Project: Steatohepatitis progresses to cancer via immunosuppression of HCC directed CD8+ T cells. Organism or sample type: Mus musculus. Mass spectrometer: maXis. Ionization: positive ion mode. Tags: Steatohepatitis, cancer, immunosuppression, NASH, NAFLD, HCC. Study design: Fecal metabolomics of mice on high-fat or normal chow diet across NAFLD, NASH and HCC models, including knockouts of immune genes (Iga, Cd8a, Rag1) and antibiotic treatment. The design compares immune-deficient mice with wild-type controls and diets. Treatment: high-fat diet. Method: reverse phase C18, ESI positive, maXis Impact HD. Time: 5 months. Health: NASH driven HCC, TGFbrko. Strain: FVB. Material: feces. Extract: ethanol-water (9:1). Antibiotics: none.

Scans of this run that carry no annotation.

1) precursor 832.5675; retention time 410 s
- 440.2772: 999
- 299.2573: 526
- 357.2776: 253
- 441.2810: 209
- 437.1936: 88
- 401.3043: 84
- 300.2607: 84
- 358.2809: 61
- 419.3159: 55
- 383.2942: 52
- 422.2661: 45

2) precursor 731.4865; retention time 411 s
- 339.1940: 999
- 321.1824: 399
- 340.1975: 284
- 415.2812: 112
- 731.4822: 97
- 322.1859: 77
- 339.2481: 65
- 341.1977: 51

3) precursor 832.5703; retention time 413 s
- 440.2775: 999
- 357.2778: 413
- 299.2571: 393
- 441.2810: 192
- 401.3040: 139
- 419.3152: 134
- 383.2935: 116
- 358.2818: 105
- 300.2612: 85
- 422.2619: 78
- 375.2922: 74
- 437.1959: 73
- 438.1975: 56
- 402.3044: 51

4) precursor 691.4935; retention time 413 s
- 282.2790: 999
- 357.2791: 985
- 300.2892: 642
- 358.2831: 361
- 299.2001: 184
- 301.2918: 153
- 283.2857: 138
- 264.2687: 134
- 253.1946: 122
- 339.2646: 118
- 252.2663: 82
- 300.2025: 67
- 215.1801: 58
- 375.2924: 58

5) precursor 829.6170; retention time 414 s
- 440.2760: 999
- 357.2782: 346
- 299.2573: 225
- 441.2805: 164
- 437.1937: 100
- 383.2954: 86
- 358.2822: 80
- 419.3161: 76
- 422.2666: 75
- 401.3024: 74
- 300.2613: 61
- 375.2863: 53
- 402.3125: 46
- 829.6176: 43

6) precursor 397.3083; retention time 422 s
- 397.3065: 999
- 147.1170: 178
- 237.1873: 164
- 159.1149: 134
- 185.1310: 116
- 145.1038: 113
- 135.1191: 97
- 201.1644: 90
- 81.0711: 88
- 361.2638: 88
- 383.2918: 86
- 213.1560: 85
- 199.1474: 83
- 395.2145: 83

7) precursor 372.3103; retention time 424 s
- 372.3083: 999
- 85.0296: 478
- 357.2806: 215
- 370.2443: 174
- 356.2672: 140
- 187.1020: 130
- 144.0987: 128
- 275.1982: 119
- 119.0843: 112
- 219.1818: 87
- 268.2223: 87
- 314.2466: 82
- 319.2408: 82
- 166.9445: 80

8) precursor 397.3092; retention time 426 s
- 397.3124: 999
- 395.2696: 281
- 147.1177: 270
- 395.3000: 251
- 188.1109: 247
- 95.0848: 232
- 185.1328: 228
- 377.3132: 213
- 159.1169: 201
- 277.2093: 190
- 317.2432: 186
- 135.1210: 179
- 359.3021: 171
- 149.1325: 156

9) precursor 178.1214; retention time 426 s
- 178.1247: 999
- 119.0494: 160
- 104.0628: 131
- 91.0537: 127
- 172.9774: 94
- 132.9562: 86
- 132.0423: 61

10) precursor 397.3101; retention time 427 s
- 397.3138: 999
- 395.2567: 384
- 119.0860: 322
- 285.2162: 289
- 81.0757: 285
- 135.1192: 256
- 85.0282: 239
- 379.3130: 231
- 137.1308: 186
- 277.2157: 178
- 91.9294: 169
- 241.1942: 169
- 142.1610: 165
- 155.0800: 165

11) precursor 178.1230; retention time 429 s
- 178.1209: 999
- 119.0530: 215
- 147.0960: 126
- 167.0246: 122
- 139.1169: 63

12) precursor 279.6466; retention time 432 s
- 184.0752: 999
- 240.0989: 566
- 180.9654: 460
- 216.9785: 433
- 167.1079: 407
- 140.1503: 354
- 257.1428: 318
- 99.0639: 310
- 154.9402: 300
- 241.1033: 300
- 205.1540: 292
- 258.1255: 292
- 263.1293: 292
- 198.1196: 283

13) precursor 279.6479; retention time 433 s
- 184.0685: 999
- 83.0853: 630
- 233.0554: 584
- 258.1076: 507
- 261.1240: 507
- 176.9753: 492
- 228.1251: 492
- 246.1311: 492
- 271.1387: 476
- 161.1346: 461
- 223.2035: 461
- 258.1659: 461
- 125.0039: 446
- 95.0887: 430

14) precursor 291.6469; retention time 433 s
- 104.1072: 999
- 184.0707: 937
- 261.1326: 776
- 86.0988: 580
- 269.1440: 580
- 119.0838: 518
- 109.1032: 455
- 167.0427: 437
- 283.1482: 401
- 124.9994: 339
- 228.9801: 339
- 197.1407: 330
- 181.0396: 312
- 229.0381: 312

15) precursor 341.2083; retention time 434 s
- 341.2061: 999
- 339.1946: 146
- 323.1975: 127
- 311.1861: 102
- 181.0316: 92
- 312.3082: 92
- 177.1300: 86
- 240.0320: 81
- 339.2480: 81
- 280.1526: 79
- 299.7076: 79
- 324.2024: 79
- 182.9900: 72
- 211.1015: 72

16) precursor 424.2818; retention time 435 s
- 424.2794: 999
- 422.3295: 436
- 252.2662: 291
- 270.2820: 160
- 81.0721: 125
- 253.2741: 112
- 406.2920: 99
- 133.1059: 96
- 155.0064: 94
- 166.0523: 94
- 350.2430: 94
- 422.7639: 92
- 407.2801: 83
- 422.2673: 83

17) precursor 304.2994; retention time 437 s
- 304.3022: 999
- 91.0565: 172
- 211.2082: 138
- 284.2964: 130
- 212.2345: 124
- 95.0892: 116
- 302.2908: 110
- 109.1029: 87
- 285.2502: 84
- 184.0712: 75
- 284.1451: 61
- 285.3059: 60
- 268.1129: 58
- 131.0027: 57

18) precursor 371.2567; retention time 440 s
- 371.2552: 999
- 235.1660: 194
- 173.1358: 126
- 353.2409: 93
- 335.2345: 85
- 175.1574: 78
- 133.0977: 69
- 135.1154: 63
- 157.0996: 61
- 176.1535: 61
- 354.2495: 59
- 369.2033: 59
- 289.2181: 54
- 342.1015: 54

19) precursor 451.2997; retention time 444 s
- 313.2727: 999
- 436.2828: 278
- 314.2749: 166
- 282.2801: 154
- 179.0490: 127
- 393.2433: 79
- 155.0101: 73
- 95.0880: 52
- 162.0213: 47
- 437.2816: 46
- 216.0658: 41

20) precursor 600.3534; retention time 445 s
- 600.3563: 999
- 516.3093: 496
- 188.0888: 478
- 152.0712: 343
- 122.0604: 277
- 220.0398: 254
- 564.3473: 214
- 564.3248: 208
- 582.3356: 198
- 140.0720: 183
- 517.3183: 165
- 546.3156: 153
- 597.4481: 125
- 598.2957: 119

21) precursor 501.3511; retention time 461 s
- 501.3538: 999
- 499.3387: 143
- 104.1071: 72
- 499.2734: 62
- 459.2467: 50
- 498.3397: 48
- 445.2668: 43
- 478.2800: 37
- 446.2681: 35
- 126.0208: 33
- 431.2548: 31
- 477.7712: 31
- 499.4051: 31
- 187.1386: 26

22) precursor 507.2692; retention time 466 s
- 507.2708: 999
- 195.0012: 124
- 505.3433: 123
- 313.2736: 94
- 176.9926: 86
- 504.3480: 69
- 184.0728: 64
- 104.1050: 41
- 314.2767: 41
- 433.2249: 41
- 489.2489: 37
- 504.3926: 37
- 504.3029: 37
- 415.2112: 31

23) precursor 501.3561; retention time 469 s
- 501.3537: 999
- 499.3262: 118
- 499.3809: 92
- 313.2740: 64
- 484.2986: 39
- 498.2911: 37
- 498.3844: 33
- 447.2202: 32
- 443.2447: 31
- 109.1000: 30
- 185.1329: 30
- 347.3512: 26
- 363.2794: 26
- 269.1928: 25

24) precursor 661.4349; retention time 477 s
- 229.1553: 999
- 661.4359: 265
- 339.2899: 209
- 230.1532: 117
- 337.2758: 112
- 149.1320: 99
- 340.2883: 88
- 647.2966: 86
- 659.4149: 85
- 121.1027: 80
- 137.1309: 73
- 389.1862: 64
- 658.3757: 56
- 658.1560: 51

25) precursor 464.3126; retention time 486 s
- 464.3097: 999
- 155.0087: 529
- 292.2983: 478
- 149.0944: 418
- 411.3604: 361
- 123.1158: 312
- 451.2679: 279
- 310.3064: 232
- 452.2780: 170
- 165.0976: 157
- 333.2794: 157
- 293.3022: 152
- 175.1481: 142
- 98.9862: 137

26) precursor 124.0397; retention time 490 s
- 124.0411: 999
- 124.0852: 661
- 123.0924: 71
- 123.0580: 63

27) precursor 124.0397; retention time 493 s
- 124.0401: 999
- 124.0862: 198
- 123.0572: 77
- 124.1366: 54
- 123.0928: 48

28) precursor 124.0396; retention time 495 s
- 124.0400: 999
- 82.0673: 39

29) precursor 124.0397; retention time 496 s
- 124.0396: 999
- 124.0862: 482
- 124.0183: 48
- 123.0553: 31

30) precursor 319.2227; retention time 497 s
- 319.2221: 999
- 93.9157: 96
- 156.0291: 92
- 291.1867: 81
- 95.0893: 74
- 315.1643: 74
- 227.2090: 72
- 305.6845: 68
- 99.0815: 61
- 135.1104: 61
- 175.1470: 61
- 186.9967: 61
- 247.1331: 61
- 107.0854: 59

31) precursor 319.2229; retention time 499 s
- 319.2216: 999
- 279.1545: 518
- 278.9562: 171
- 75.0425: 164
- 241.7852: 142
- 261.1094: 142
- 288.1606: 142
- 165.0362: 138
- 209.0329: 134
- 285.8839: 127
- 156.9617: 123
- 309.0611: 119
- 277.1418: 116
- 261.0652: 108

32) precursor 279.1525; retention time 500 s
- 279.1546: 999
- 191.0241: 228
- 269.1605: 184
- 236.1629: 155
- 136.9299: 150
- 152.1513: 150
- 81.0709: 145
- 192.0517: 145
- 198.1881: 145
- 178.8097: 141
- 266.8021: 141
- 243.2157: 136
- 167.0315: 131
- 123.0796: 121

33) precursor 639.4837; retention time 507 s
- 357.2279: 999
- 639.4887: 864
- 339.2186: 630
- 375.2405: 259
- 321.2065: 201
- 358.2371: 144
- 340.2178: 128
- 313.2753: 103
- 637.3783: 103
- 636.4064: 63
- 637.4635: 58
- 338.2508: 56
- 335.2093: 54
- 636.4651: 53

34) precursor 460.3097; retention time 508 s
- 457.2880: 999
- 458.2958: 752
- 460.3044: 671
- 384.2577: 523
- 179.0323: 500
- 165.0875: 448
- 443.3638: 356
- 458.2685: 356
- 217.1207: 316
- 423.3133: 310
- 150.0994: 298
- 175.1127: 298
- 235.1687: 298
- 149.1352: 287

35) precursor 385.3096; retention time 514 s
- 385.3054: 999
- 221.1239: 222
- 109.1018: 210
- 177.1325: 191
- 175.1477: 180
- 149.1346: 168
- 241.1924: 165
- 162.1260: 161
- 275.1972: 157
- 133.1010: 153
- 366.7761: 149
- 339.2699: 138
- 312.2983: 134
- 319.1730: 130

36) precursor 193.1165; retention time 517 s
- 149.0101: 999
- 193.1194: 885
- 149.0589: 726
- 151.0885: 681
- 83.0850: 568
- 121.1039: 545
- 135.0496: 500
- 105.0703: 431
- 131.0027: 386

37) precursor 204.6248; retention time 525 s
- 193.1174: 999
- 149.0113: 410
- 131.0007: 333
- 202.1239: 196
- 167.0221: 106
- 193.0899: 75
- 168.0244: 56
- 97.1009: 45
- 119.0906: 44
- 195.1171: 41

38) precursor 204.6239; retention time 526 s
- 193.1173: 999
- 167.0205: 509
- 149.0105: 506
- 131.0021: 333
- 83.0888: 147
- 98.9770: 129
- 111.1200: 100
- 195.1167: 97
- 184.1137: 92
- 150.0176: 89
- 142.9942: 84
- 155.0945: 81
- 97.0674: 79
- 122.1075: 79

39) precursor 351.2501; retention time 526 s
- 351.2486: 999
- 349.2572: 140
- 312.2006: 82
- 329.1954: 50
- 331.2643: 50
- 93.0703: 49
- 222.0424: 44
- 228.0277: 44
- 219.1794: 43
- 177.0885: 41
- 335.1112: 40
- 193.1268: 38
- 349.7490: 38
- 307.2470: 37

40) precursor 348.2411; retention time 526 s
- 348.2427: 999
- 311.1932: 276
- 81.0720: 188
- 230.1346: 170
- 329.2615: 118
- 173.1219: 106
- 95.0887: 103
- 223.0455: 100
- 335.2421: 94
- 252.1296: 91
- 337.2338: 91
- 125.1305: 88
- 142.1282: 88
- 233.2313: 88

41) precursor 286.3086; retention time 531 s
- 286.3116: 999
- 85.1019: 113
- 81.0688: 104
- 284.2961: 104
- 229.0710: 95
- 261.0604: 95
- 259.1913: 86
- 271.1116: 83
- 212.1026: 77
- 235.1317: 77
- 253.1197: 67
- 226.0134: 64
- 274.0296: 58
- 277.1042: 52

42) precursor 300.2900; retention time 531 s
- 300.2902: 999
- 245.2309: 154
- 279.2621: 137
- 282.2751: 125
- 149.1341: 110
- 97.1031: 107
- 157.0697: 107
- 121.1015: 90
- 255.2528: 90
- 93.0723: 85
- 123.0826: 81
- 197.2494: 81
- 239.2433: 81
- 203.1028: 78

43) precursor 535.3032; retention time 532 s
- 535.3002: 999
- 195.0057: 220
- 341.3048: 188
- 184.0723: 148
- 532.3712: 126
- 533.3196: 107
- 533.3600: 107
- 176.9901: 86
- 487.2702: 62
- 503.4088: 59
- 461.2678: 58
- 104.1097: 54
- 222.1639: 51
- 400.2738: 45

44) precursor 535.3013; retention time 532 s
- 535.3002: 999
- 533.3884: 213
- 195.0018: 164
- 184.0731: 138
- 532.3646: 115
- 341.3008: 90
- 176.9950: 83
- 533.3326: 78
- 532.3134: 63
- 489.8412: 46
- 499.3741: 42
- 141.1001: 41
- 295.1572: 41
- 330.2677: 41

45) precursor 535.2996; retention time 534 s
- 535.3007: 999
- 533.3710: 161
- 341.2998: 149
- 184.0715: 136
- 195.0030: 116
- 532.3705: 89
- 517.3909: 70
- 176.9910: 68
- 532.3137: 56
- 135.1150: 43
- 516.3868: 42
- 443.2578: 42
- 371.1669: 39
- 392.7305: 38

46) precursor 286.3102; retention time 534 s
- 286.3101: 999
- 284.3271: 280
- 159.1200: 152
- 136.0900: 136
- 193.8259: 132
- 243.1384: 119
- 95.0852: 115
- 239.0849: 107
- 164.1496: 103
- 267.2562: 103
- 274.0618: 90
- 268.1729: 82

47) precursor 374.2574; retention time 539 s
- 374.2577: 999
- 337.2031: 410
- 149.0106: 190
- 131.0027: 167
- 355.2082: 107
- 243.1458: 99
- 263.2379: 93
- 319.1964: 83
- 206.1231: 78
- 223.0487: 77
- 123.1192: 60
- 338.2070: 59
- 112.0280: 57
- 161.0063: 47

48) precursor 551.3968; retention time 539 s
- 374.2575: 999
- 374.7577: 416
- 337.2045: 156
- 549.3711: 124
- 243.1427: 113
- 551.3957: 113
- 375.2637: 105
- 549.3361: 103
- 131.0015: 99
- 548.3336: 68
- 206.1239: 59
- 149.0129: 50
- 197.1187: 49
- 371.2363: 45

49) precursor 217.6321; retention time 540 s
- 206.1248: 999
- 197.1215: 568
- 131.0022: 368
- 149.0142: 336
- 167.0208: 270
- 95.0876: 189
- 109.1023: 115
- 207.1334: 103
- 199.1144: 100
- 150.0174: 99
- 215.1306: 97
- 161.1297: 81
- 81.0721: 71
- 123.1172: 71

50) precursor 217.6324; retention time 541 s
- 206.1261: 999
- 197.1185: 619
- 131.0013: 497
- 149.0123: 336
- 167.0242: 295
- 81.0739: 134
- 215.1291: 104
- 197.0794: 96
- 196.9950: 81
- 198.9384: 67
- 93.0726: 59
- 97.9905: 57
- 203.0128: 54
- 109.1033: 51

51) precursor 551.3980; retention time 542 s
- 374.2576: 999
- 374.7584: 378
- 337.2036: 243
- 375.2597: 122
- 551.3943: 95
- 197.1222: 77
- 131.0006: 75
- 243.1402: 69
- 206.1242: 57
- 338.2083: 57
- 549.3781: 57
- 223.0452: 56
- 548.3647: 54
- 319.1918: 54

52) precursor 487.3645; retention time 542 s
- 487.3615: 999
- 485.2951: 297
- 471.3429: 41
- 132.1010: 38
- 485.2235: 36
- 223.1484: 35
- 484.3022: 34
- 301.6865: 31
- 484.4095: 30
- 150.1374: 30
- 162.0618: 30
- 473.3574: 30
- 484.3470: 29
- 175.1474: 26

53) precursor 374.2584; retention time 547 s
- 374.2577: 999
- 337.2039: 320
- 263.2396: 105
- 197.1196: 98
- 319.1933: 80
- 131.0024: 74
- 149.0132: 61
- 81.0718: 61
- 167.0231: 60
- 338.2087: 60
- 206.1236: 55
- 337.2739: 50
- 95.0895: 45
- 245.2223: 37

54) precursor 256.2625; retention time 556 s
- 256.2603: 999
- 106.9901: 85
- 237.1402: 59
- 121.1038: 42
- 227.1278: 42
- 125.1219: 39
- 130.1240: 37
- 197.1169: 37
- 212.9286: 37
- 245.9793: 37
- 143.0817: 34
- 153.0221: 33
- 171.1416: 33
- 203.1777: 29

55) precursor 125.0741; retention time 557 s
- 125.0724: 999
- 84.9611: 783
- 116.9727: 250
- 102.9688: 225
- 97.0765: 208
- 97.9914: 191
- 117.9624: 191

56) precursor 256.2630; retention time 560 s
- 256.2617: 999
- 166.9805: 61
- 174.0076: 58
- 237.1675: 56
- 189.9743: 50
- 167.0230: 48
- 225.0794: 48
- 236.1206: 48
- 215.1013: 43
- 247.1370: 41
- 223.2325: 37
- 77.9953: 35
- 240.1599: 35
- 202.9990: 33

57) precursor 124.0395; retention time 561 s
- 124.0392: 999
- 102.9552: 40

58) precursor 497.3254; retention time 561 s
- 497.3288: 999
- 155.0087: 535
- 229.0493: 409
- 173.0207: 378
- 495.3108: 221
- 98.9836: 176
- 495.3656: 159
- 333.7330: 117
- 188.1127: 100
- 449.1940: 93
- 95.0885: 90
- 341.3059: 90
- 209.1527: 88
- 476.3859: 88

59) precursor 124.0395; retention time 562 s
- 124.0399: 999
- 112.0280: 58

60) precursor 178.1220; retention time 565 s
- 178.1225: 999
- 119.0499: 45
